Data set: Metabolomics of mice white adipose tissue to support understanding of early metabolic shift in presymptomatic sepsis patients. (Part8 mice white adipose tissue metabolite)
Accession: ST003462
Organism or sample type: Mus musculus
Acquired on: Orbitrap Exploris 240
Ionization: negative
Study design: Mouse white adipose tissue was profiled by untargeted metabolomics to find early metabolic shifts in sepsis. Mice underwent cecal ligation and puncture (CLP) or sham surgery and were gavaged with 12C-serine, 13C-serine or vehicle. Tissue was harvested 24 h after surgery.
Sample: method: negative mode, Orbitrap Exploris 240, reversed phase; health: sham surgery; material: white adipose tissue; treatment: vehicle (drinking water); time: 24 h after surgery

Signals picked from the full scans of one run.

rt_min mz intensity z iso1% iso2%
6.46 242.852 5.9e4 - - -
6.46 185.884 4.9e4 - - -
6.46 222.985 4.2e4 - - -
6.46 271.835 3.1e4 - - -
6.46 220.845 2.6e4 - - -
6.47 195.904 5.1e4 - - -
6.47 168.876 2.8e4 - - -
6.48 213.964 1.2e5 - - -
6.48 223.840 4.4e4 - - -
6.49 269.975 7.5e4 - - -
6.49 195.855 3.3e4 - - -
6.49 305.952 3.1e4 - - -
6.49 271.972 2.9e4 - - -
6.50 316.801 1.0e5 1 21 -
6.50 146.961 8.5e4 - - -
6.50 155.897 4.8e4 - - -
6.52 271.166 5.6e4 - - -
6.52 159.893 2.6e4 - - -
6.53 257.049 5.3e4 - - -
6.55 317.924 8.2e4 - - -
6.57 297.827 8.0e4 - - -
6.58 273.881 2.6e4 - - -
6.59 146.935 3.0e4 - - -
6.60 102.934 5.7e4 - - -
6.60 184.856 4.6e4 - - -
6.60 114.918 3.4e4 - - -
6.60 199.851 3.2e4 - - -
6.60 247.885 3.0e4 - - -
6.61 248.904 1.3e5 - - -
6.61 130.944 1.1e5 - - -
6.61 133.907 1.1e5 - - -
6.61 279.905 1.0e5 - - -
6.61 223.902 9.3e4 - - -
6.61 289.934 9.2e4 - - -
6.61 242.888 8.2e4 - - -
6.61 91.912 8.2e4 - - -
6.61 159.897 7.9e4 - - -
6.61 303.926 3.8e4 - - -
6.61 128.871 3.3e4 - - -
6.61 228.908 2.9e4 - - -
6.61 180.862 2.8e4 - - -
6.63 281.903 4.5e4 - - -
6.63 410.812 2.8e4 - - -
6.63 106.944 2.8e4 - - -
6.63 212.921 2.7e4 - - -
6.63 349.931 2.7e4 - - -
6.63 294.841 2.7e4 - - -
6.63 281.863 2.7e4 - - -
6.64 192.067 6.0e4 - - -
6.65 153.900 1.3e5 - - -
6.65 279.866 3.8e4 - - -
6.65 178.865 2.8e4 - - -
6.66 159.066 6.2e4 - - -
6.66 218.868 3.8e4 - - -
6.67 216.864 4.4e4 - - -
6.67 220.814 3.4e4 - - -
6.68 178.880 1.2e5 - - -
6.68 218.817 3.4e4 - - -
6.69 159.869 6.3e4 - - -
6.69 180.879 5.1e4 - - -
6.70 210.867 7.6e4 - - -
6.70 174.865 4.4e4 - - -
6.72 151.884 7.0e4 - - -
6.72 206.855 5.1e4 - - -
6.72 524.775 4.0e4 - - -
6.72 159.878 3.0e4 - - -
6.73 339.807 4.9e4 - - -
6.74 193.839 5.1e4 - - -
6.74 174.829 4.6e4 - - -
6.74 154.974 4.0e4 - - -
6.74 261.864 3.1e4 - - -
6.75 121.029 1.3e5 - - -
6.75 195.837 3.1e4 - - -
6.76 157.899 1.4e5 - - -
6.76 233.861 1.4e5 - - -
6.76 230.843 1.0e5 - - -
6.76 214.867 9.8e4 - - -
6.76 150.876 8.0e4 - - -
6.76 223.901 6.8e4 - - -
6.76 193.857 6.0e4 - - -
6.76 186.853 2.9e4 - - -
6.77 207.012 6.3e4 - - -
6.77 270.971 5.1e4 - - -
6.77 187.842 4.6e4 - - -
6.78 235.858 9.0e4 - - -
6.78 191.843 4.8e4 - - -
6.78 181.853 2.8e4 - - -
6.79 168.989 1.0e5 - - -
6.80 195.874 7.7e4 - - -
6.80 250.884 5.2e4 - - -
6.80 299.825 3.0e4 - - -
6.80 252.881 2.6e4 - - -
6.83 158.908 8.6e4 - - -
6.83 191.860 4.8e4 - - -
6.83 266.896 2.8e4 - - -
6.83 227.902 2.6e4 - - -
6.84 271.065 5.8e4 - - -
6.84 191.855 2.9e4 - - -
6.84 179.903 2.7e4 - - -
6.85 226.892 6.4e4 - - -
6.85 367.013 5.1e4 - - -
6.85 204.897 4.7e4 - - -
6.85 176.979 3.3e4 - - -
6.86 236.979 9.9e4 - - -
6.86 269.877 4.8e4 - - -
6.87 248.887 1.4e5 - - -
6.87 301.914 9.5e4 - - -
6.87 311.943 5.8e4 - - -
6.87 357.948 5.8e4 - - -
6.87 291.884 5.7e4 - - -
6.87 302.913 3.3e4 - - -
6.87 329.953 3.0e4 - - -
6.88 134.914 3.3e4 - - -
6.88 212.864 3.2e4 - - -
6.88 608.735 3.2e4 - - -
6.89 179.035 4.5e4 - - -
6.90 289.141 1.2e5 - - -
6.90 357.128 6.9e4 - - -
6.90 220.896 6.0e4 - - -
6.90 243.135 5.8e4 - - -
6.91 169.925 1.1e5 - - -
6.91 289.895 4.1e4 - - -
6.91 131.071 3.4e4 - - -
6.91 147.939 3.3e4 - - -
6.91 747.693 3.2e4 - - -
6.93 180.905 3.4e4 - - -
6.94 245.887 7.2e4 - - -
6.94 223.901 6.2e4 - - -
6.94 121.904 4.0e4 - - -
6.94 261.900 2.9e4 - - -
6.94 178.911 2.7e4 - - -
6.95 683.844 4.6e4 - - -
6.95 173.909 3.4e4 - - -
6.95 214.926 3.3e4 - - -
6.95 276.874 2.6e4 - - -
6.96 660.843 6.4e4 2 75 -
6.96 102.934 6.1e4 - - -
6.96 333.178 4.0e4 - - -
6.96 606.735 2.6e4 - - -
6.97 384.175 6.7e4 - - -
6.97 514.325 5.9e4 - - -
6.97 408.789 2.8e4 - - -
6.99 280.953 8.7e4 - - -
7.00 171.066 6.6e4 - - -
7.00 256.921 2.6e4 - - -
7.02 119.908 1.1e5 - - -
7.02 142.914 8.5e4 - - -
7.02 199.043 7.5e4 - - -
7.02 205.883 3.7e4 - - -
7.03 180.989 1.2e5 - - -
7.03 256.867 3.5e4 - - -
7.03 476.830 2.9e4 - - -
7.04 137.024 3.2e4 - - -
7.04 195.855 2.7e4 - - -
7.05 243.124 4.3e4 - - -
7.05 274.112 3.8e4 - - -
7.06 324.007 7.2e4 - - -
7.06 334.036 5.7e4 - - -
7.06 157.087 3.9e4 - - -
7.07 182.989 8.3e4 - - -
7.07 163.897 5.3e4 - - -
7.08 285.080 6.6e4 - - -
7.08 514.325 4.3e4 - - -
7.08 136.984 3.5e4 - - -
7.08 176.909 3.4e4 - - -
7.08 414.851 2.7e4 - - -
7.10 230.986 9.0e4 - - -
7.10 102.934 5.1e4 - - -
7.10 204.018 3.0e4 - - -
7.12 261.134 1.1e5 - - -
7.12 227.092 6.5e4 - - -
7.12 271.893 5.1e4 - - -
7.12 219.951 4.6e4 - - -
7.13 205.014 3.7e4 - - -
7.13 216.883 3.7e4 - - -
7.13 394.817 3.6e4 - - -
7.13 257.906 3.1e4 - - -
7.13 483.792 2.7e4 - - -
7.15 324.835 4.8e4 - - -
7.16 213.015 3.8e4 - - -
7.16 172.894 2.9e4 - - -
7.17 604.792 2.8e4 - - -
7.17 188.888 2.7e4 - - -
7.19 102.934 5.6e4 - - -
7.19 195.103 4.1e4 - - -
7.19 302.874 3.0e4 - - -
7.19 170.910 2.7e4 - - -
7.20 209.923 4.3e4 - - -
7.20 102.957 3.8e4 - - -
7.21 672.780 2.7e4 - - -
7.23 237.931 3.1e4 - - -
7.23 87.009 2.6e4 - - -
7.25 183.005 1.4e5 - - -
7.25 294.982 5.9e4 - - -
7.25 167.108 5.7e4 - - -
7.25 541.824 2.7e4 - - -
7.26 185.082 1.2e5 - - -
7.26 121.029 5.0e4 - - -
7.26 360.239 4.5e4 - - -
7.27 249.032 8.5e4 - - -
7.27 301.932 8.3e4 - - -
7.27 243.124 6.4e4 - - -
7.27 289.906 3.4e4 - - -
7.27 199.098 3.2e4 - - -
7.27 322.941 3.0e4 - - -
7.28 332.020 1.0e5 - - -
7.28 299.096 6.7e4 - - -
7.28 305.013 3.1e4 - - -
7.29 125.097 1.4e5 - - -
7.29 209.080 7.8e4 - - -
7.29 224.027 6.8e4 - - -
7.29 329.927 6.3e4 - - -
7.29 287.023 5.9e4 - - -
7.29 102.934 5.4e4 - - -
7.29 276.994 5.2e4 - - -
7.29 270.020 4.6e4 - - -
7.29 321.991 4.0e4 - - -
7.29 225.025 3.9e4 - - -
7.29 328.026 3.8e4 - - -
7.29 255.124 3.2e4 - - -
7.29 277.067 2.9e4 - - -
7.29 225.008 2.6e4 - - -
7.30 205.035 3.5e4 - - -
7.31 155.071 5.2e4 - - -
7.31 207.066 2.8e4 - - -
7.32 338.023 9.9e4 - - -
7.32 255.070 6.5e4 - - -
7.32 203.129 3.7e4 - - -
7.32 340.019 2.7e4 - - -
7.34 271.166 7.0e4 - - -
7.34 362.030 5.3e4 - - -
7.34 275.150 4.0e4 - - -
7.35 145.087 7.6e4 - - -
7.36 303.145 6.0e4 - - -
7.38 299.027 1.3e5 1 22 -
7.39 357.197 1.1e5 - - -
7.39 255.062 7.4e4 - - -
7.39 371.255 5.9e4 - - -
7.40 375.933 8.5e4 - - -
7.40 241.039 6.4e4 - - -
7.40 259.119 3.0e4 - - -
7.41 271.119 3.3e4 - - -
7.41 269.139 3.3e4 - - -
7.41 130.984 2.6e4 - - -
7.43 210.077 6.7e4 - - -
7.43 102.934 5.3e4 - - -
7.45 265.108 3.9e4 - - -
7.46 101.981 5.1e4 - - -
7.46 313.112 3.4e4 - - -
7.46 355.849 2.6e4 - - -
7.47 415.954 5.4e4 - - -
7.48 152.035 3.8e4 - - -
7.49 464.803 4.6e4 - - -
7.50 165.979 1.4e5 - - -
7.50 159.103 3.6e4 - - -
7.51 168.103 7.4e4 - - -
7.53 318.872 3.4e4 - - -
7.53 464.880 2.7e4 - - -
7.55 185.118 8.9e4 - - -
7.55 269.085 6.3e4 - - -
7.55 152.978 4.4e4 - - -
7.56 188.951 1.3e5 - - -
7.56 144.962 9.5e4 - - -
7.56 190.949 7.5e4 - - -
7.56 294.065 6.4e4 - - -
7.58 417.213 6.5e4 - - -
7.58 219.951 4.4e4 - - -
7.60 152.035 8.6e4 - - -
7.60 345.155 8.6e4 - - -
7.60 102.934 5.9e4 - - -
7.60 287.150 4.7e4 - - -
7.60 171.947 4.3e4 - - -
7.60 88.933 2.7e4 - - -
7.61 519.778 3.0e4 - - -
7.62 283.155 3.1e4 - - -
7.64 221.082 7.2e4 - - -
7.64 398.887 3.5e4 - - -
7.66 197.963 1.3e5 - - -
7.66 403.953 6.0e4 - - -
7.66 511.818 3.2e4 - - -
7.66 399.977 3.1e4 - - -
7.66 239.129 2.8e4 - - -
7.67 793.691 2.6e4 - - -
7.68 223.901 6.3e4 - - -
7.69 219.951 6.0e4 - - -
7.69 200.859 5.1e4 - - -
7.69 147.947 4.1e4 - - -
7.69 127.942 3.9e4 - - -
7.69 284.878 3.9e4 - - -
7.69 616.769 3.7e4 - - -
7.69 324.908 3.0e4 - - -
7.69 241.914 3.0e4 - - -
7.69 410.812 3.0e4 - - -
7.69 520.911 2.8e4 - - -
7.70 329.085 9.7e4 - - -
7.71 102.934 7.5e4 - - -
7.71 342.854 3.3e4 - - -
7.71 488.779 3.2e4 - - -
7.71 480.793 3.1e4 - - -
7.72 173.118 6.9e4 - - -
7.72 392.894 2.8e4 - - -
7.73 199.134 1.3e5 - - -
7.73 377.070 9.6e4 - - -
7.73 249.113 8.1e4 - - -
7.73 489.973 3.6e4 - - -
7.73 526.850 3.6e4 - - -
7.73 442.167 3.4e4 - - -
7.73 346.863 3.2e4 - - -
7.74 281.027 1.4e5 - - -
7.74 405.943 9.1e4 - - -
7.74 440.042 5.6e4 - - -
7.74 265.148 3.1e4 - - -
7.75 211.134 5.1e4 - - -
7.75 756.740 3.7e4 - - -
7.75 166.051 3.1e4 - - -
7.77 416.207 1.0e5 - - -
7.77 219.951 8.8e4 - - -
7.77 466.796 3.0e4 - - -
7.78 329.234 6.6e4 - - -
7.78 186.934 3.5e4 - - -
7.78 327.164 3.4e4 - - -
7.78 312.172 2.9e4 - - -
7.79 253.145 8.3e4 - - -
7.80 223.901 7.1e4 - - -
7.80 414.851 3.9e4 - - -
7.81 193.087 9.5e4 - - -
7.81 542.822 9.4e4 - - -
7.81 616.768 4.8e4 - - -
7.81 209.919 4.1e4 - - -
7.81 439.837 3.1e4 - - -
7.81 679.705 2.9e4 - - -
7.81 353.927 2.7e4 - - -
7.82 241.914 4.2e4 - - -
7.82 390.873 3.1e4 - - -
7.82 130.984 2.7e4 - - -
7.83 363.925 1.3e5 - - -
7.83 370.003 1.3e5 - - -
7.83 355.029 1.2e5 - - -
7.83 427.990 1.2e5 - - -
7.83 371.958 1.1e5 - - -
7.83 316.875 9.8e4 - - -
7.83 447.980 9.3e4 - - -
7.83 377.947 7.4e4 - - -
7.83 622.761 7.1e4 - - -
7.83 411.881 5.9e4 - - -
7.83 325.907 5.4e4 - - -
7.83 530.792 5.0e4 - - -
7.83 121.905 4.8e4 - - -
7.83 617.768 4.6e4 - - -
7.83 426.829 4.1e4 - - -
7.83 338.874 3.7e4 - - -
7.83 386.859 3.3e4 - - -
7.83 309.173 3.2e4 - - -
7.83 320.833 3.1e4 - - -
7.83 532.789 3.0e4 - - -
7.83 215.862 3.0e4 - - -
7.83 261.881 2.9e4 - - -
7.83 339.163 2.9e4 - - -
7.84 328.904 8.4e4 - - -
7.84 462.888 5.4e4 - - -
7.84 654.805 3.1e4 - - -
7.84 385.163 2.9e4 - - -
7.84 132.923 2.6e4 - - -
7.85 462.805 9.1e4 - - -
7.85 470.838 8.2e4 - - -
7.85 541.824 4.6e4 - - -
7.85 321.872 3.8e4 - - -
7.85 452.923 3.5e4 - - -
7.85 256.921 3.2e4 - - -
7.85 477.778 2.8e4 - - -
7.86 229.144 1.2e5 - - -
7.86 530.867 6.1e4 - - -
7.86 766.695 2.8e4 - - -
7.86 507.876 2.7e4 - - -
7.87 608.810 1.3e5 - - -
7.87 316.948 1.2e5 - - -
7.87 384.861 7.7e4 - - -
7.87 83.931 4.2e4 - - -
7.87 327.906 3.5e4 - - -
7.87 204.897 3.4e4 - - -
7.89 598.779 4.2e4 - - -
7.89 126.874 3.7e4 - - -
7.89 344.864 3.1e4 - - -
7.89 822.729 2.9e4 - - -
7.90 102.934 7.4e4 - - -
7.90 380.922 3.7e4 - - -
7.91 315.181 8.1e4 - - -
7.91 539.825 3.2e4 - - -
7.92 420.251 1.3e5 - - -
7.92 462.878 1.1e5 - - -
7.92 437.241 8.6e4 - - -
7.92 341.179 3.7e4 - - -
7.92 223.951 3.2e4 - - -
7.92 146.942 2.7e4 - - -
7.93 417.850 3.4e4 - - -
7.93 357.922 2.8e4 - - -
7.94 678.797 3.5e4 - - -
7.95 102.933 7.5e4 - - -
7.95 496.790 4.3e4 - - -
7.95 544.818 4.2e4 - - -
